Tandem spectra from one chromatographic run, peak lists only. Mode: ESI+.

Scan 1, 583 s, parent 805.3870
643.3007 <100> | 685.3130 <39> | 644.3066 <30> | 611.2404 <17> | 686.3174 <11> | 612.2440 <6> | 657.3116 <4> | 495.1570 <4> | 453.1512 <4> | 569.2266 <2> | 445.1731 <2> | 445.1948 <2> | 765.3100 <2> | 658.3030 <1> | 645.3264 <1> | 133.0853 <1> | 541.2265 <1> | 657.3452 <1>

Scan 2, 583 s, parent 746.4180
384.2107 <100> | 385.2100 <76> | 383.2049 <56> | 386.2127 <37> | 387.1410 <8> | 399.1776 <5> | 100.1125 <2> | 387.1288 <2> | 746.4135 <2> | 506.2453 <1> | 328.1541 <1> | 399.1638 <1> | 364.2545 <1>

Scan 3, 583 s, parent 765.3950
405.1875 <100> | 289.1041 <96> | 331.1160 <22> | 406.1914 <21> | 725.3632 <19> | 725.3820 <10> | 257.0472 <10> | 303.1140 <6> | 303.1273 <6> | 383.2059 <5> | 290.1080 <4> | 691.3076 <3> | 215.0433 <3> | 332.1235 <3> | 479.2693 <3> | 765.3979 <3> | 669.3005 <2> | 650.3287 <2> | 617.2362 <2> | 649.3242 <2> | 735.3613 <2> | 407.1902 <2> | 290.0923 <2> | 724.8663 <2> | 485.4849 <2> | 569.3839 <2> | 479.2419 <1> | 543.1802 <1> | 692.3310 <1> | 396.2211 <1> | 498.2614 <1> | 480.2758 <1> | 691.3594 <1> | 481.4997 <1> | 313.2788 <1> | 379.2526 <1>

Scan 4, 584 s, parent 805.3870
643.3009 <100> | 685.3126 <37> | 644.3063 <26> | 611.2402 <14> | 686.3165 <9> | 612.2418 <4> | 445.1775 <4> | 495.1562 <3> | 569.2452 <3> | 657.3229 <3> | 399.1660 <2> | 569.2245 <2> | 759.3757 <1> | 453.1554 <1>

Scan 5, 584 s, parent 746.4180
385.2107 <100> | 384.2081 <94> | 383.2068 <68> | 386.2132 <37> | 387.1382 <9> | 746.4143 <6> | 399.1761 <4> | 459.2601 <2> | 598.2579 <2> | 672.3442 <2> | 387.2061 <2> | 89.0600 <2> | 386.1850 <2> | 276.9251 <1> | 386.2679 <1> | 357.1942 <1> | 566.3472 <1> | 333.4027 <1>

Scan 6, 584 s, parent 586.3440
133.0860 <100> | 124.0782 <72> | 314.0603 <62> | 80.0537 <52>

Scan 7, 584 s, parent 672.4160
542.8511 <100> | 399.1684 <86> | 399.1861 <72> | 632.2832 <63> | 268.0780 <57> | 329.0645 <52> | 89.0593 <50> | 627.3107 <48> | 144.0772 <41> | 616.3366 <41> | 626.2841 <39> | 245.2206 <32> | 275.1349 <31> | 615.3453 <30> | 547.1143 <28> | 188.0486 <27> | 558.3005 <25>

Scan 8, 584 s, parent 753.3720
753.3782 <100> | 133.0890 <12> | 736.4799 <11> | 557.3380 <7> | 393.1666 <6> | 669.4307 <5> | 221.1432 <5> | 178.1206 <3> | 177.1111 <3> | 617.3430 <3> | 177.1207 <3> | 322.2567 <2> | 278.2228 <2> | 131.0722 <2> | 673.4359 <2> | 605.2274 <2> | 132.0749 <2> | 353.2281 <2> | 193.1201 <1> | 175.0940 <1> | 459.0452 <1> | 265.1687 <1> | 275.2070 <1> | 322.2389 <1> | 175.1197 <1> | 249.0639 <1> | 303.2339 <1> | 698.3434 <1> | 131.0649 <1> | 221.1518 <1> | 277.2128 <1> | 525.2678 <1> | 599.3669 <1> | 134.0929 <1> | 306.2542 <1> | 331.0369 <1>

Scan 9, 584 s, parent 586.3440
89.0674 <100>

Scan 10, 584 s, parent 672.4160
246.0859 <100> | 188.1043 <54> | 415.1602 <42> | 144.0752 <41> | 289.1077 <39> | 210.1223 <38> | 191.0339 <35> | 254.1336 <31> | 340.2257 <31> | 613.3440 <30> | 135.0028 <28> | 149.0288 <28> | 415.0031 <24> | 624.3257 <24> | 467.2617 <23> | 89.0591 <21> | 133.0841 <21> | 174.9451 <21> | 258.1841 <21> | 655.3403 <21> | 285.1348 <20> | 295.1575 <20> | 371.1562 <20> | 430.2259 <20> | 461.3454 <20> | 601.4709 <20>

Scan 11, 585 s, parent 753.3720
753.3778 <100> | 736.4955 <34> | 133.0870 <29> | 277.2155 <9> | 177.1153 <9> | 737.5109 <7> | 89.0619 <7> | 557.3401 <7> | 321.2447 <5> | 221.1433 <4> | 737.4847 <4> | 175.0979 <4> | 165.0981 <4> | 310.2010 <3> | 256.1661 <3> | 265.1728 <3> | 167.1150 <3> | 322.2582 <3> | 313.2033 <3> | 393.1709 <3> | 309.2020 <3> | 163.1187 <3> | 735.4974 <3> | 191.1076 <3> | 498.3759 <2> | 175.1074 <2> | 260.2089 <2> | 235.1455 <2> | 178.1231 <2> | 309.1854 <2> | 350.2869 <2> | 278.2113 <2> | 623.3649 <2> | 147.0751 <2> | 393.1572 <2> | 277.2281 <2>

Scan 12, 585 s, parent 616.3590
616.3536 <100> | 133.0865 <16> | 429.7316 <16> | 594.3294 <13> | 177.1127 <10> | 594.3564 <7> | 594.8368 <7> | 184.0572 <7> | 571.3083 <7> | 587.3564 <7> | 476.3672 <6> | 550.3226 <6> | 593.7031 <6> | 431.2153 <6> | 491.1159 <6> | 349.1892 <5> | 124.0756 <5> | 257.0856 <5> | 132.0735 <5> | 468.2310 <5> | 536.2997 <4> | 365.7090 <4> | 541.2788 <4> | 586.3814 <4> | 226.0678 <4> | 459.9455 <4> | 371.8417 <4> | 419.1143 <4> | 531.1050 <4> | 117.0875 <4> | 201.0441 <4> | 255.1072 <4> | 415.1465 <4> | 433.1274 <3> | 435.2838 <3>

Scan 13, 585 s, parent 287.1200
273.1407 <100> | 160.1130 <76> | 255.2175 <62> | 269.1973 <62> | 269.1602 <55> | 159.0137 <48> | 135.1256 <47> | 229.1379 <45> | 121.0976 <43> | 161.0984 <43> | 148.0421 <41> | 230.1777 <40> | 131.0815 <36> | 156.0736 <36> | 260.1576 <36> | 282.7928 <36> | 154.0215 <34> | 159.1189 <34> | 188.1510 <34> | 79.0504 <31> | 121.0666 <31> | 123.0542 <31> | 211.1137 <31> | 258.0927 <31>

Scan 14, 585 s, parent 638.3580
616.3559 <100> | 616.8589 <78> | 133.0858 <55> | 141.1689 <49> | 123.0763 <44> | 608.8861 <34> | 140.0717 <29> | 388.2302 <23> | 608.3737 <22> | 259.1499 <20> | 494.9513 <20> | 491.8965 <19> | 580.2643 <19> | 184.0764 <19> | 297.2339 <17> | 560.3010 <17> | 391.3064 <16> | 111.0881 <15> | 177.1145 <15> | 594.3271 <15> | 593.2985 <14> | 608.9055 <14> | 339.2606 <13> | 383.2049 <13> | 556.0970 <13> | 131.0714 <13> | 594.2969 <13> | 617.3860 <13> | 323.3493 <12> | 357.2261 <12> | 457.6991 <12> | 459.0658 <12> | 585.1626 <12> | 603.4573 <12>

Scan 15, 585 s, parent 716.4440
716.4545 <100> | 703.0948 <1> | 456.1640 <1> | 536.2930 <1> | 699.2858 <1> | 383.2170 <1> | 390.2380 <1> | 630.3884 <1> | 228.1641 <1> | 357.1735 <1> | 698.3251 <1> | 180.1101 <1> | 282.2877 <1> | 524.2778 <1> | 380.8319 <1> | 688.4203 <1> | 354.2869 <1> | 383.2042 <1> | 183.0951 <1> | 492.2895 <1> | 352.0801 <1> | 543.3770 <1> | 625.8467 <1>

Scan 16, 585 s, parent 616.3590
616.3588 <100> | 133.0900 <15> | 124.0823 <7> | 581.3404 <6> | 431.2530 <4> | 177.1081 <4> | 89.0619 <3> | 134.0976 <3> | 498.7470 <3> | 206.1580 <3> | 471.9487 <3> | 409.0695 <3> | 395.2712 <3> | 147.1056 <3> | 203.1499 <3> | 418.7491 <3> | 586.3910 <3> | 593.9786 <3> | 191.1107 <2> | 272.2436 <2> | 283.1927 <2> | 117.0948 <2> | 558.3088 <2> | 576.0332 <2> | 343.2176 <2> | 467.2557 <2> | 100.1131 <2> | 121.1012 <2> | 289.1190 <2> | 529.8180 <2> | 385.1704 <2> | 417.8253 <2> | 434.2574 <2> | 452.1154 <2> | 199.1216 <2> | 361.1990 <2>

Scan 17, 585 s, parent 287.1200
273.1607 <100> | 149.1323 <96> | 231.1161 <88> | 129.0230 <81> | 91.0613 <70> | 135.0856 <68> | 187.1529 <54> | 227.1864 <49> | 83.0318 <44> | 197.1348 <44> | 237.1595 <44> | 187.1315 <42> | 227.1751 <42> | 190.1658 <40> | 231.1651 <40> | 123.0625 <37> | 245.1359 <37> | 149.0959 <35> | 151.1062 <35> | 173.1304 <35> | 188.8687 <35> | 201.1474 <35> | 228.1145 <35> | 242.1302 <35> | 111.0935 <32> | 163.1514 <32> | 169.0897 <32> | 193.0981 <32> | 231.1960 <32> | 246.1406 <32>

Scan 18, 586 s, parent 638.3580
58.0418 <100> | 221.1381 <83> | 133.0847 <82> | 299.1459 <69> | 175.1047 <68> | 435.2067 <65> | 543.1352 <63> | 616.3386 <61> | 594.8489 <60> | 616.8624 <55> | 146.0913 <53> | 616.3605 <53> | 221.1467 <52> | 399.1969 <38> | 579.3173 <38> | 184.0804 <33> | 616.8394 <33> | 177.1140 <32> | 204.1147 <32> | 607.3863 <32> | 611.2779 <31> | 247.2224 <29> | 552.3881 <29> | 184.0728 <28> | 237.1343 <28> | 608.8755 <28> | 423.3239 <27> | 521.2579 <27> | 537.3843 <27> | 578.3256 <27> | 593.1323 <27> | 593.4080 <27>

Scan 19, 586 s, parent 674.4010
453.3878 <100> | 400.1910 <68>

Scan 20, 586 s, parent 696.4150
696.4248 <100> | 674.9064 <1> | 189.1204 <1> | 322.3581 <1> | 89.0724 <1> | 483.9223 <1> | 680.7255 <1> | 177.1087 <1> | 383.1925 <1> | 505.9113 <1> | 475.2932 <1>

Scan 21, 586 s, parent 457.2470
399.1971 <100> | 334.8489 <43> | 358.1729 <42> | 267.0010 <36> | 417.1612 <35> | 440.2389 <32> | 143.0736 <29> | 205.0862 <29> | 259.1765 <28> | 361.1213 <27> | 276.2644 <26> | 351.1811 <26> | 120.0928 <24> | 139.0264 <24> | 339.2160 <24> | 205.1636 <23> | 133.1096 <21> | 221.1210 <21> | 375.1477 <19> | 302.1910 <18> | 411.3122 <18> | 355.1982 <17> | 358.1947 <17> | 376.7922 <17> | 440.2996 <17> | 114.0872 <16> | 131.0707 <16> | 384.2574 <16> | 377.2322 <16> | 181.0810 <15> | 299.1051 <15> | 335.1914 <15> | 90.9957 <14> | 213.0723 <14> | 291.1716 <14>

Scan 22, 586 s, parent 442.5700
401.1837 <100> | 320.2018 <79> | 340.2758 <74> | 337.2114 <73> | 401.2780 <67> | 81.0748 <64> | 85.0416 <63> | 121.0744 <59> | 102.0711 <56> | 302.2539 <50> | 89.0611 <49> | 90.9806 <46> | 243.0851 <41> | 227.8217 <38> | 283.1018 <38> | 183.1039 <37> | 209.1683 <36> | 315.1790 <36> | 360.2811 <36> | 133.0920 <35> | 315.0572 <35> | 326.2149 <35> | 146.0773 <33> | 335.1909 <32> | 138.0580 <31> | 402.1725 <31> | 402.1944 <31> | 413.2160 <31> | 197.0894 <29> | 317.1269 <29> | 361.2778 <29> | 405.2927 <29> | 205.1846 <28> | 226.1245 <28> | 270.2826 <28> | 427.1988 <28>

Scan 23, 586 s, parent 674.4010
133.0840 <100> | 561.2839 <79> | 400.1904 <68> | 405.6705 <51>

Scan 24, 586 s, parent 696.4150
220.1515 <100> | 411.3728 <90> | 269.1379 <87> | 671.6102 <75>

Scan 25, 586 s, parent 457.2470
417.1730 <100> | 399.1773 <85> | 377.1852 <26> | 417.2087 <22> | 315.1690 <18> | 119.0905 <17> | 340.1631 <16> | 381.1806 <15> | 249.1628 <15> | 249.1112 <14> | 273.1761 <12> | 449.7275 <12> | 71.0883 <12> | 417.2567 <12> | 273.1532 <11> | 370.0818 <11> | 346.1714 <10> | 370.1397 <10> | 420.3431 <10> | 91.0545 <10> | 142.9372 <10> | 241.1646 <10> | 307.1657 <10> | 394.1727 <10> | 397.2590 <10>

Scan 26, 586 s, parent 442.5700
419.2324 <100> | 291.1561 <79> | 89.0616 <68> | 199.1030 <67> | 401.1666 <60> | 259.1753 <59> | 411.1924 <52> | 322.3066 <46> | 277.1069 <40> | 401.1865 <40> | 357.1850 <39> | 305.1751 <36> | 402.2073 <30> | 207.8217 <28> | 268.1794 <28> | 424.3211 <28> | 340.1857 <27> | 167.1086 <25> | 303.1087 <25> | 97.0636 <25> | 151.0762 <25> | 191.1099 <24> | 213.1649 <24> | 322.3254 <24> | 324.2370 <24> | 396.1327 <24> | 345.3402 <23> | 147.0867 <22> | 319.1378 <22> | 327.1516 <22> | 401.2252 <22> | 212.1185 <21> | 191.0707 <20> | 209.1119 <20> | 352.2224 <20>

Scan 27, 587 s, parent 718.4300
718.4391 <100> | 133.0832 <3> | 490.2842 <2> | 655.1508 <1> | 357.1621 <1> | 381.1803 <1> | 705.6137 <1> | 524.5361 <1> | 553.2451 <1> | 168.1047 <1> | 605.1592 <1> | 167.1084 <1> | 177.1078 <1> | 684.3898 <1> | 395.2756 <1> | 277.2251 <1> | 515.9588 <1> | 589.2714 <1> | 643.3652 <1> | 202.0099 <1> | 277.2119 <1> | 335.1136 <1> | 372.1638 <1> | 575.7184 <1> | 589.1698 <1> | 221.8486 <1> | 400.1849 <1> | 448.2256 <1> | 507.2711 <1> | 543.3002 <1> | 146.0924 <1> | 409.0394 <1> | 539.3235 <1> | 338.2374 <1>

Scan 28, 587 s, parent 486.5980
365.1504 <100> | 340.6794 <32> | 464.2658 <28> | 442.2416 <26> | 420.2245 <19> | 464.2500 <16> | 362.0524 <16> | 380.2042 <15> | 309.1972 <15> | 71.0892 <12> | 389.2237 <11> | 292.2049 <10> | 442.7401 <10> | 286.1591 <10> | 271.1508 <9> | 433.7331 <9> | 329.1731 <8> | 446.2934 <8> | 219.1812 <7> | 346.9601 <7> | 444.2227 <6> | 445.2548 <6> | 332.2665 <6> | 191.1099 <6> | 282.0849 <6> | 363.2637 <6> | 465.2673 <6>

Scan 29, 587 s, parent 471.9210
349.1680 <100> | 350.1712 <35> | 391.1994 <31> | 292.1764 <25> | 413.3119 <24> | 390.2029 <22> | 328.2214 <22> | 372.2402 <20> | 204.1547 <19> | 276.2520 <19> | 249.1397 <19> | 162.9305 <18> | 289.1927 <18> | 328.1489 <18> | 349.1902 <18> | 415.1989 <17> | 461.2811 <16> | 249.1512 <15> | 206.1445 <14> | 285.1660 <14> | 391.1887 <14> | 416.1958 <14> | 253.1609 <13> | 117.0894 <13> | 306.1542 <13> | 373.1266 <13> | 249.1704 <12> | 260.0696 <12> | 345.7111 <12> | 355.1248 <12> | 387.1049 <12> | 409.2026 <12>

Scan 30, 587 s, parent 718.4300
133.0858 <100> | 177.1181 <83> | 604.2866 <59> | 681.4009 <58> | 175.1071 <57> | 427.2604 <45> | 445.2321 <42> | 305.1715 <40> | 371.1811 <39> | 314.0634 <35> | 617.8195 <32> | 692.3119 <32> | 387.1714 <30> | 102.0715 <27> | 351.9781 <27> | 495.9916 <27> | 434.1370 <26> | 642.9703 <26> | 463.0024 <25> | 309.1472 <24> | 694.5605 <24> | 366.9687 <23> | 399.1732 <23> | 85.0861 <21> | 111.0748 <21> | 249.0750 <21> | 418.3217 <21> | 616.9973 <21> | 283.2447 <20> | 491.9392 <20> | 567.2739 <20> | 577.5091 <20>

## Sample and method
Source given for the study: cover crops
Preparation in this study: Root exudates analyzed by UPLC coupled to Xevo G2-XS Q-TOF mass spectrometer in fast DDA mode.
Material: root exudate
Data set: CoverCrop RootExudates LCMS/MS DDA
Tags: cover crops
